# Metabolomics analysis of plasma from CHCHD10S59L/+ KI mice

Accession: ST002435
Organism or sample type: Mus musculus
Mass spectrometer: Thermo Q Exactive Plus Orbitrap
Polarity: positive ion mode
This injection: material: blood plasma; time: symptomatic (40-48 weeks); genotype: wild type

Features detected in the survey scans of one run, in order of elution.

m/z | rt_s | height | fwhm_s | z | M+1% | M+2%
216.064 | 694 | 2.9e5 | 3 | - | - | -
112.076 | 695 | 5.7e5 | 8 | - | - | -
438.226 | 696 | 1.4e6 | 4 | 1 | 22 | -
125.987 | 696 | 8.5e5 | 52 | - | - | -
84.960 | 696 | 3.6e5 | 49 | - | - | -
167.013 | 697 | 1.1e6 | 51 | - | - | -
212.103 | 697 | 4.1e5 | 4 | 1 | 10 | -
462.226 | 698 | 3.9e5 | 3 | 1 | 25 | -
100.076 | 699 | 3.9e5 | 92 | - | - | -
349.018 | 699 | 3.7e5 | 1 | - | - | -
303.884 | 699 | 3.5e5 | 1 | - | - | -
442.221 | 699 | 1.3e6 | 3 | 1 | 20 | 4
112.076 | 700 | 5.3e5 | 2 | - | - | -
466.221 | 700 | 4.4e5 | 4 | 1 | 25 | -
608.321 | 700 | 4.6e5 | 9 | 1 | 32 | -
112.076 | 702 | 5.8e5 | 24 | - | - | -
424.211 | 706 | 3.4e5 | 3 | - | - | -
141.066 | 706 | 8.4e5 | 5 | - | - | -
303.885 | 709 | 4.7e5 | 1 | - | - | -
349.019 | 709 | 3.7e5 | 1 | - | - | -
434.195 | 709 | 4.8e5 | 5 | - | - | -
412.211 | 711 | 2.2e6 | 5 | 1 | 18 | 3
440.242 | 712 | 3.8e5 | 4 | 1 | 19 | -
74.061 | 714 | 5.4e5 | 36 | - | - | -
424.211 | 716 | 2.3e6 | 4 | 1 | 21 | 3
86.061 | 717 | 6.7e5 | 58 | - | - | -
72.082 | 717 | 4.8e5 | 28 | - | - | -
70.066 | 717 | 4.1e5 | 66 | - | - | -
102.092 | 717 | 4.0e5 | 39 | - | - | -
120.102 | 717 | 4.0e5 | 15 | - | - | -
104.071 | 717 | 2.9e5 | 33 | - | - | -
571.345 | 718 | 3.3e5 | 18 | 1 | 21 | -
570.342 | 719 | 1.0e6 | 29 | - | - | -
86.061 | 721 | 5.3e5 | 3 | - | - | -
428.206 | 723 | 1.1e6 | 4 | 1 | 17 | -
72.082 | 723 | 4.2e5 | 68 | - | - | -
468.237 | 723 | 1.3e6 | 4 | 1 | 23 | 5
114.067 | 723 | 4.0e5 | 40 | - | - | -
303.885 | 725 | 4.8e5 | 1 | - | - | -
60.045 | 727 | 4.9e5 | 122 | - | - | -
241.155 | 727 | 3.0e5 | 43 | - | - | -
475.789 | 728 | 2.1e6 | 5 | 2 | 57 | -
474.782 | 728 | 3.7e5 | 9 | 2 | 62 | -
74.061 | 732 | 5.0e5 | 13 | - | - | -
469.789 | 734 | 8.8e5 | 6 | 2 | 64 | -
496.341 | 736 | 5.4e5 | 1 | 1 | 24 | -
303.885 | 738 | 4.8e5 | 2 | - | - | -
144.102 | 738 | 3.7e5 | 17 | - | - | -
186.957 | 738 | 3.1e5 | 13 | - | - | -
468.781 | 741 | 2.8e5 | 5 | 2 | 49 | -
441.758 | 741 | 6.6e5 | 10 | - | - | -
450.190 | 742 | 3.2e5 | 4 | 1 | 26 | -
482.779 | 742 | 3.0e5 | 5 | 2 | 68 | -
442.260 | 743 | 3.8e5 | 11 | 2 | 32 | -
461.774 | 743 | 3.2e5 | 6 | 2 | 51 | -
408.179 | 746 | 8.7e5 | 6 | 1 | 19 | -
148.043 | 747 | 9.4e5 | 4 | 1 | 6 | 6
205.082 | 747 | 7.5e5 | 5 | - | - | -
130.159 | 747 | 3.2e5 | 267 | - | - | -
303.885 | 747 | 5.5e5 | 1 | - | - | -
102.092 | 747 | 3.8e5 | 6 | - | - | -
120.102 | 748 | 4.0e5 | 40 | - | - | -
455.774 | 748 | 1.5e6 | 5 | 2 | 53 | -
452.206 | 748 | 2.9e5 | 5 | 1 | 25 | -
483.787 | 750 | 3.2e5 | 7 | 2 | 61 | -
422.195 | 752 | 9.1e5 | 4 | 1 | 23 | -
476.779 | 754 | 3.5e5 | 10 | - | - | -
475.771 | 754 | 3.4e5 | 5 | 2 | 59 | -
303.885 | 754 | 3.7e5 | 6 | - | - | -
74.061 | 755 | 5.0e5 | 12 | - | - | -
441.758 | 756 | 9.6e5 | 7 | 1 | 20 | -
428.746 | 757 | 3.0e5 | 9 | - | - | -
427.742 | 757 | 2.0e6 | 9 | - | - | -
449.268 | 757 | 1.1e6 | 12 | 1 | 10 | -
442.260 | 757 | 5.0e5 | 7 | - | - | -
448.766 | 758 | 2.1e6 | 13 | 1 | 19 | -
428.244 | 758 | 9.2e5 | 10 | - | - | -
489.769 | 758 | 3.4e5 | 7 | 2 | 61 | -
104.071 | 758 | 2.9e5 | 54 | - | - | -
144.048 | 761 | 4.5e5 | 5 | - | - | -
265.112 | 761 | 1.6e6 | 5 | 1 | 13 | -
122.072 | 761 | 9.6e5 | 5 | 1 | 8 | -
114.092 | 762 | 5.6e5 | 26 | - | - | -
266.161 | 762 | 4.9e5 | 4 | 1 | 13 | -
440.750 | 763 | 3.9e5 | 7 | - | - | -
230.151 | 763 | 7.5e5 | 5 | 1 | 10 | -
132.077 | 765 | 3.1e5 | 1 | - | - | -
112.076 | 765 | 6.2e5 | 90 | - | - | -
394.164 | 766 | 6.6e5 | 5 | 1 | 22 | -
447.758 | 767 | 4.6e5 | 15 | - | - | -
469.771 | 767 | 3.3e5 | 10 | 2 | 49 | -
70.066 | 768 | 3.8e5 | 54 | - | - | -
438.190 | 770 | 5.0e5 | 5 | 1 | 19 | -
102.092 | 771 | 3.8e5 | 22 | - | - | -
462.763 | 771 | 3.8e5 | 9 | 2 | 55 | -
408.179 | 772 | 6.2e5 | 4 | 1 | 19 | -
328.153 | 772 | 4.5e5 | 4 | 1 | 13 | -
100.076 | 772 | 3.7e5 | 11 | 1 | 8 | -
435.252 | 773 | 1.2e6 | 14 | 1 | 8 | -
132.077 | 774 | 3.5e5 | 1 | - | - | -
244.166 | 774 | 5.0e5 | 5 | - | - | -
100.076 | 775 | 3.5e5 | 3 | - | - | -
384.179 | 776 | 5.4e5 | 5 | 1 | 20 | -
236.939 | 777 | 2.9e5 | 106 | - | - | -
114.092 | 780 | 5.6e5 | 51 | - | - | -
83.061 | 780 | 1.8e6 | 254 | - | - | -
157.170 | 783 | 1.8e6 | 4 | 1 | 11 | -
95.061 | 784 | 3.1e5 | 3 | - | - | -
303.885 | 788 | 4.2e5 | 1 | - | - | -
120.102 | 788 | 4.1e5 | 46 | - | - | -
102.092 | 788 | 4.0e5 | 17 | - | - | -
95.061 | 788 | 1.3e6 | 5 | 1 | 7 | -
60.045 | 790 | 4.6e5 | 47 | - | - | -
435.252 | 791 | 5.6e5 | 9 | 1 | 9 | -
382.164 | 791 | 5.5e5 | 4 | 1 | 17 | -
70.066 | 791 | 3.5e5 | 29 | - | - | -
74.061 | 792 | 5.2e5 | 48 | - | - | -
400.211 | 793 | 1.0e6 | 4 | 1 | 18 | 2
219.098 | 793 | 6.6e5 | 7 | 1 | 10 | -
244.166 | 793 | 3.9e5 | 5 | 1 | 16 | -
113.108 | 794 | 4.3e5 | 7 | - | - | -
114.067 | 794 | 4.0e5 | 70 | - | - | -
427.742 | 800 | 4.3e5 | 10 | 2 | 44 | -
102.092 | 802 | 3.8e5 | 13 | - | - | -
413.745 | 804 | 2.8e5 | 4 | 2 | 54 | -
74.061 | 805 | 4.8e5 | 2 | - | - | -
303.885 | 805 | 3.1e5 | 6 | - | - | -
70.066 | 806 | 3.3e5 | 2 | - | - | -
157.080 | 807 | 7.5e5 | 14 | - | - | -
370.164 | 807 | 3.5e5 | 6 | 1 | 15 | -
104.108 | 807 | 6.8e5 | 4 | - | - | -
74.061 | 808 | 5.3e5 | 9 | - | - | -
104.108 | 809 | 7.0e5 | 6 | - | - | -
120.102 | 809 | 3.9e5 | 3 | - | - | -
61.041 | 809 | 6.5e5 | 182 | - | - | -
114.067 | 809 | 3.4e5 | 4 | - | - | -
144.983 | 809 | 3.0e5 | 19 | - | - | -
354.013 | 809 | 3.1e5 | 6 | - | - | -
102.092 | 812 | 3.8e5 | 24 | - | - | -
70.066 | 812 | 3.7e5 | 5 | - | - | -
114.067 | 812 | 4.1e5 | 19 | - | - | -
368.148 | 813 | 5.1e5 | 5 | 1 | 17 | -
372.143 | 813 | 3.2e5 | 4 | - | - | -
72.082 | 813 | 4.6e5 | 72 | - | - | -
176.117 | 814 | 3.9e5 | 5 | 1 | 7 | -
158.093 | 814 | 5.3e5 | 5 | 1 | 8 | -
70.066 | 814 | 5.1e5 | 3 | - | - | -
130.098 | 814 | 3.7e5 | 5 | - | - | -
112.076 | 816 | 5.7e5 | 4 | - | - | -
523.131 | 817 | 2.8e5 | 4 | 1 | 17 | 35
288.156 | 817 | 8.2e5 | 4 | 1 | 13 | -
353.011 | 818 | 4.6e5 | 7 | - | - | -
384.179 | 819 | 3.7e5 | 4 | 1 | 18 | -
697.031 | 819 | 2.8e5 | 6 | - | - | -
352.017 | 819 | 4.3e5 | 7 | - | - | -
104.108 | 819 | 1.3e6 | 5 | 1 | 5 | -
303.885 | 819 | 7.3e5 | 1 | - | - | -
184.986 | 819 | 7.0e5 | 2 | - | - | -
139.988 | 819 | 6.4e5 | 4 | - | - | -
186.957 | 819 | 4.6e5 | 2 | - | - | -
494.813 | 819 | 3.9e5 | 1 | 1 | 15 | -
158.962 | 819 | 3.6e5 | 1 | - | - | -
471.797 | 819 | 3.3e5 | 1 | - | - | -
371.001 | 820 | 3.4e5 | 11 | - | - | -
60.045 | 823 | 4.8e5 | 48 | - | - | -
104.108 | 828 | 5.0e5 | 3 | - | - | -
496.341 | 830 | 4.6e5 | 1 | 1 | 21 | -
530.349 | 830 | 3.2e5 | 1 | 1 | 36 | -
138.103 | 832 | 3.1e5 | 5 | 1 | 9 | -
356.148 | 834 | 1.5e6 | 6 | 1 | 14 | -
120.102 | 834 | 3.9e5 | 26 | - | - | -
74.061 | 839 | 5.1e5 | 14 | - | - | -
147.113 | 842 | 5.4e5 | 15 | - | - | -
120.102 | 844 | 3.9e5 | 14 | - | - | -
303.884 | 846 | 3.8e5 | 4 | - | - | -
185.056 | 851 | 6.8e5 | 5 | 1 | 9 | -
97.077 | 851 | 4.1e5 | 6 | - | - | -
114.067 | 851 | 3.4e5 | 57 | - | - | -
303.884 | 852 | 5.2e5 | 1 | - | - | -
186.956 | 852 | 4.0e5 | 2 | - | - | -
128.951 | 852 | 3.2e5 | 2 | - | - | -
332.039 | 855 | 7.8e5 | 6 | 1 | 13 | 38
124.087 | 855 | 3.1e5 | 11 | - | - | -
133.097 | 857 | 7.9e5 | 7 | - | - | -
70.066 | 857 | 5.1e5 | 44 | - | - | -
288.156 | 859 | 1.3e6 | 5 | 1 | 13 | -
131.090 | 860 | 4.9e5 | 8 | - | - | -
303.884 | 862 | 3.2e5 | 1 | - | - | -
303.884 | 863 | 2.8e5 | 3 | - | - | -
72.082 | 863 | 4.3e5 | 3 | - | - | -
572.811 | 866 | 4.4e5 | 8 | 2 | 83 | -
72.082 | 866 | 4.2e5 | 4 | - | - | -
361.261 | 866 | 2.9e5 | 3 | 2 | 44 | -
120.102 | 869 | 3.9e5 | 11 | - | - | -
496.341 | 870 | 3.6e5 | 1 | - | - | -
303.884 | 871 | 9.0e5 | 1 | - | - | -
494.812 | 871 | 6.6e5 | 1 | - | - | -
471.797 | 871 | 4.8e5 | 1 | - | - | -
470.813 | 871 | 3.4e5 | 1 | - | - | -
453.785 | 871 | 2.8e5 | 1 | - | - | -
